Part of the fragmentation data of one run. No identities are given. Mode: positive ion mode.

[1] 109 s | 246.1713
strong (>30%): 246.1729
medium (5-30%): 140.1043 171.1214 181.0952 181.1676 187.1008 188.0706 188.0994 193.9480 201.1503 204.0367 220.0329 237.1597
weak (<5%): 169.0581 171.9790 202.9579 229.2100 230.0725

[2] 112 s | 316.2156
strong (>30%): 270.9916 300.0260 316.2114
medium (5-30%): 105.0412 132.0066 149.0598 151.0074 176.0877 188.9888 203.9345 223.0960 234.0319 260.9790 263.1552 281.2060 282.1746 300.2708 314.1318

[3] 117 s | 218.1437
strong (>30%): 92.0692 99.0514 144.0849 145.0888 173.1083 181.0953 183.1068
medium (5-30%): 125.1052 174.9908 183.1714

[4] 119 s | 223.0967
strong (>30%): 223.0967
medium (5-30%): 96.0134 96.9888 112.9808 116.9063 128.0020 128.1033 131.0071 159.0071 162.1163 164.1471 182.9615 199.9471 204.0881 206.1145 207.0584 207.1071 221.0202

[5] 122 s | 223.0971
strong (>30%): 223.0975
medium (5-30%): 105.0820 110.9761 124.0479 136.9984 168.9625 187.9397 202.9495 207.0010
weak (<5%): 209.9953

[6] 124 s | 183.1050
strong (>30%): 89.9470 95.0506 98.9703 111.0202 113.9665 141.1003 141.9634 147.0477 153.0588 165.0924 166.1020 167.1103 181.0553 183.1040
medium (5-30%): 122.0503 139.0371 150.0528 181.0767

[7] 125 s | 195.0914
strong (>30%): 138.0732 195.0927
medium (5-30%): 109.0683 124.9650 143.1381 147.9879 149.9992 151.1273 152.0780 153.0465 154.9732 174.0339 176.0323 179.0924 180.1379 192.1509 193.0837
weak (<5%): 114.0961

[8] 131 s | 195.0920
strong (>30%): 138.0720 145.0635 147.0066 195.0886
medium (5-30%): 90.8873 99.0099 107.0823 110.0746 123.0481 133.0972 145.9108 151.1004 153.9538 161.0664 171.0461 177.0582 179.0817 182.0554

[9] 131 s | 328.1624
strong (>30%): 103.0480 109.1099 169.1307 247.0685 251.1360 265.1364 265.2531 267.2729 271.1128 277.1890 285.2821 286.2005 308.1815
medium (5-30%): 108.0855 146.0623 270.1699 293.1577
weak (<5%): 183.7887

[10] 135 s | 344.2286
strong (>30%): 185.0830 327.2008
medium (5-30%): 125.0647 133.0910 153.0588 154.0756 175.0460 175.8632 177.1149 178.1169 181.0532 195.1305 227.1148 239.1430 259.0630 283.1782 325.0895 328.2055

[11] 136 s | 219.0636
strong (>30%): 155.8037 217.1090
medium (5-30%): 125.1051 135.9290 165.0943 176.9310 183.1040 201.0374 203.0968

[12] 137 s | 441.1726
strong (>30%): 441.1718
medium (5-30%): 149.0694 189.0571 200.9245 219.0598 222.1338 255.1127 263.8481 303.0011 329.1641 344.0753 352.9622 374.0876 401.1266 402.2115 423.6599 424.1680 425.1318

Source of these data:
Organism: Homo sapiens
Mass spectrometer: maXis
Material: skin swab
Study: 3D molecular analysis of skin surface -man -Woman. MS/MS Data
